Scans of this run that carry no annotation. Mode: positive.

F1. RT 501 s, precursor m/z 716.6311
very strong, 70-100%: [681.601]
strong, 30-70%: [341.304]
medium, 10-30%: [716.634]
weak, 0-10%: [267.270	397.342	415.345	607.564	607.588	679.432	699.608]

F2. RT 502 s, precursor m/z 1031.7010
very strong, 70-100%: [837.679]
medium, 10-30%: [778.609	1031.708]
weak, 0-10%: [308.296	654.615	1014.777]

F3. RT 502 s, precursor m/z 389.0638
very strong, 70-100%: [195.036]
medium, 10-30%: [116.968	371.055]
weak, 0-10%: [134.979	389.068]

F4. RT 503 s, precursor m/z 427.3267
very strong, 70-100%: [427.329]
medium, 10-30%: [162.947	418.323]
weak, 0-10%: [57.074	59.066	69.073	71.084	86.100	95.087	96.082	104.109	109.101	118.921	136.931	180.959	184.071	195.037	222.019	232.988	240.038	264.271	295.202	308.206	308.226	376.386	397.783	406.352	412.314	418.834]

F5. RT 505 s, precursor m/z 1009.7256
very strong, 70-100%: [815.698]
medium, 10-30%: [184.073	1009.722]

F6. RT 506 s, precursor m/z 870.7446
very strong, 70-100%: [870.745]
strong, 30-70%: [812.615]
medium, 10-30%: [794.684]
weak, 0-10%: [59.063	184.071	264.264	264.282	523.464	579.527	580.523	614.621	632.621	650.617	790.667	810.631	811.554	812.675	812.705	834.679	835.673	837.675	852.697	852.717	852.758	867.974]

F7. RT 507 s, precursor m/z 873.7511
very strong, 70-100%: [815.699]
medium, 10-30%: [184.074	873.753]

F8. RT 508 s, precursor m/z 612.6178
very strong, 70-100%: [577.523]
strong, 30-70%: [313.274	339.290]
weak, 0-10%: [264.266	457.007	579.544	594.609	595.535	612.613]

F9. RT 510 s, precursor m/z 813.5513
very strong, 70-100%: [619.526]
strong, 30-70%: [184.074	217.019	795.687	813.554]
medium, 10-30%: [633.636]
weak, 0-10%: [264.269	265.272	615.627	632.638	651.646]

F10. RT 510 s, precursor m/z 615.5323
very strong, 70-100%: [580.536]
medium, 10-30%: [313.275	314.279	341.306	342.310]
weak, 0-10%: [578.676	579.535	598.549]

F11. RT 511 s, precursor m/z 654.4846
very strong, 70-100%: [636.628]
medium, 10-30%: [282.281	355.283	381.299	383.315	409.329	549.487	618.618	637.299]
weak, 0-10%: [60.051	264.270	265.268	300.287	318.301	353.267	354.372	354.394	355.320	411.345	437.364	521.461	577.511	581.256	619.616	636.678	637.381	637.574]

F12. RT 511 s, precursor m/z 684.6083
very strong, 70-100%: [88.077	666.635]
medium, 10-30%: [341.016	648.607	648.637]
weak, 0-10%: [59.064	207.035	280.269	281.047	282.282	298.275	300.287	341.308	368.385	411.322	429.085	429.100	467.418	495.430	618.608	630.635]

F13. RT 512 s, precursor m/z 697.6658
very strong, 70-100%: [100.113]
medium, 10-30%: [101.117	637.500]
weak, 0-10%: [55.057	83.087	295.191	296.203	297.202	313.209	323.230	324.225	325.233	341.228	353.225	580.513	582.532	582.557	636.494	637.469	695.398	695.412]

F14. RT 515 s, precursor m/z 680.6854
very strong, 70-100%: [59.063	663.453]
strong, 30-70%: [495.265	607.387]
medium, 10-30%: [381.303	383.315	551.322	604.601]
weak, 0-10%: [264.263	407.309	409.337	427.018	435.350	439.205	565.556	575.477	575.507	603.536	604.637	620.543	621.037	621.534	622.609	662.642	663.551	678.469]

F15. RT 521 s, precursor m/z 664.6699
very strong, 70-100%: [664.669]
strong, 30-70%: [646.638]
medium, 10-30%: [59.063]
weak, 0-10%: [266.281	267.285	278.281	279.288	280.292	297.296	298.316	339.275	377.250	384.133	411.029	439.204	483.435	496.262	551.315	552.328	552.360	606.590	606.621	606.646	608.375	608.395	616.625	628.620	629.524	629.545	629.566	645.616	647.552	647.647]

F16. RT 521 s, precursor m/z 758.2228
very strong, 70-100%: [758.216]
medium, 10-30%: [184.074	281.051	503.105]
weak, 0-10%: [147.064	149.045	207.033	221.084	295.109	299.065	324.988	326.963	341.017	355.068	359.036	415.037	429.088	445.126	475.019	741.190]

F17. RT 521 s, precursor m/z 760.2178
very strong, 70-100%: [760.215]
medium, 10-30%: [184.073]
weak, 0-10%: [147.068	185.076	221.083	281.052	282.058	283.046	299.064	326.971	329.003	341.013	341.027	342.021	343.017	355.067	356.069	357.070	361.027	371.057	372.062	415.033	416.023	416.050	417.039	429.085	429.102	430.088	431.085	477.007	503.089	503.121	504.112	505.103	566.081	566.122]

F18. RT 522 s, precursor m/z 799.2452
very strong, 70-100%: [411.046]
strong, 30-70%: [217.018	605.073	799.247]
weak, 0-10%: [59.063	393.037	587.057	781.085]

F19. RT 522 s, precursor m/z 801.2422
very strong, 70-100%: [801.245]
strong, 30-70%: [184.073]
medium, 10-30%: [217.017	411.049	412.044]
weak, 0-10%: [59.064	60.064	195.038	218.021	219.019	413.049	413.069	589.017	589.041	589.067	605.080	606.077	606.104	607.073	607.094	633.565	658.612	659.612	660.635	740.999]

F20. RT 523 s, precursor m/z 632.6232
very strong, 70-100%: [632.630]
medium, 10-30%: [266.283	614.623]
weak, 0-10%: [263.243	264.258	265.265	268.296	284.295	341.298	341.306	366.377	593.539	593.557	595.548	595.671	597.561	597.585	614.655]

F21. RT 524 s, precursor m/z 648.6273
very strong, 70-100%: [630.615]
strong, 30-70%: [262.252	648.624]
medium, 10-30%: [264.269]
weak, 0-10%: [250.251	252.270	280.264	282.276	612.600]

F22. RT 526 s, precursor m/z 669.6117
very strong, 70-100%: [651.643]
strong, 30-70%: [59.064]
medium, 10-30%: [265.271	282.279]
weak, 0-10%: [283.281	318.288	564.513	633.630	634.560]

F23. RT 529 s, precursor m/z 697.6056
very strong, 70-100%: [697.605]
strong, 30-70%: [370.354]
medium, 10-30%: [59.063	369.350]
weak, 0-10%: [147.115	216.182	233.224	243.211	244.216	288.270	293.215	294.215	311.223	312.225	580.538	582.541	658.594	680.569	695.335	695.396]

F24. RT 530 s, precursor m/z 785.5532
very strong, 70-100%: [184.074	725.545]
strong, 30-70%: [726.513]
medium, 10-30%: [341.303	427.253	648.547	663.535	665.521]
weak, 0-10%: [185.077	267.270	323.226	324.230	325.227	341.235	342.230	359.309	359.324	389.303	483.388	512.401	591.388	647.559	663.498	663.514	664.507	665.540	708.581	723.466	723.546	724.535	724.564	726.481	749.519	768.548	768.627]

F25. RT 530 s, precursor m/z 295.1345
very strong, 70-100%: [195.037	237.085]
strong, 30-70%: [116.968]
weak, 0-10%: [134.979	152.989	196.041	239.124]

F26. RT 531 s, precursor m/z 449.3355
very strong, 70-100%: [59.063]
strong, 30-70%: [253.090	449.338]
medium, 10-30%: [116.968	195.042	197.043	255.099	368.348]
weak, 0-10%: [196.029]

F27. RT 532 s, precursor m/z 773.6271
very strong, 70-100%: [669.543]
strong, 30-70%: [184.072]
medium, 10-30%: [329.240	398.339	403.284	714.485]
weak, 0-10%: [130.123	185.075	267.274	341.304	398.357	713.577	756.637]

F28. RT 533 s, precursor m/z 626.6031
very strong, 70-100%: [608.568]
medium, 10-30%: [341.305	342.308]

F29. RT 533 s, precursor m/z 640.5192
very strong, 70-100%: [605.548]
strong, 30-70%: [622.642]
medium, 10-30%: [339.291	341.305]
weak, 0-10%: [195.036	249.259	253.087	284.297	285.294	341.326	371.051	565.080	607.562	621.650	623.571]

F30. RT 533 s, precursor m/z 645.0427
very strong, 70-100%: [609.571]
medium, 10-30%: [342.309	343.311]
weak, 0-10%: [341.305	607.567	608.571	610.576	627.581]

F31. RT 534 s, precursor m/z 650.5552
very strong, 70-100%: [632.631	650.564]
medium, 10-30%: [264.269]
weak, 0-10%: [252.268	278.285	282.279	614.620]

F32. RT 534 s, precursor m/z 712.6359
very strong, 70-100%: [712.643]
strong, 30-70%: [88.077]
medium, 10-30%: [694.681]
weak, 0-10%: [85.107	467.361	676.647]

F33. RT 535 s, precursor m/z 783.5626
very strong, 70-100%: [723.541]
medium, 10-30%: [323.227	663.520	783.569]
weak, 0-10%: [184.072	341.235	379.249	721.194	724.547]

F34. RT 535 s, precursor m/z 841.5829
very strong, 70-100%: [647.555	841.587]
strong, 30-70%: [217.019]

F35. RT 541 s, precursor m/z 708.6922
very strong, 70-100%: [708.694]
medium, 10-30%: [59.063]
weak, 0-10%: [264.268	409.329	411.345	435.346	437.360	575.500	603.535	614.618	632.629	648.559	649.570	650.643]

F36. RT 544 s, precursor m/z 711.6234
very strong, 70-100%: [711.623]
strong, 30-70%: [59.063]
weak, 0-10%: [60.065	635.637	635.657	653.658	709.415]

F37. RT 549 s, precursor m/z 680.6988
very strong, 70-100%: [663.454	680.701]
medium, 10-30%: [59.063	369.350	495.259	551.328	607.386]
weak, 0-10%: [268.294	383.338	439.192	495.288	603.005	621.049	622.610	622.630	645.534	645.569	662.659	662.680]

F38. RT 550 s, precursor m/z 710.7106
very strong, 70-100%: [710.708]
medium, 10-30%: [59.063]
weak, 0-10%: [183.170	411.348	439.380	451.371	465.394	467.412	493.421	493.450	521.456	623.670	634.652	647.654	652.644	652.677	675.623	692.654	708.352]

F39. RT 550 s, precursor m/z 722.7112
very strong, 70-100%: [722.709]
medium, 10-30%: [59.063]
weak, 0-10%: [264.265	369.350	425.364	581.541	607.566	646.646	664.657	704.684	705.489]

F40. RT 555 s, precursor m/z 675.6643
very strong, 70-100%: [640.626]
strong, 30-70%: [360.352]
weak, 0-10%: [658.638	675.658]

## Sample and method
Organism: Homo sapiens
Clinical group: bipolar disorder (type I)
Method: positive mode QTOF
Material: fasted plasma
Study: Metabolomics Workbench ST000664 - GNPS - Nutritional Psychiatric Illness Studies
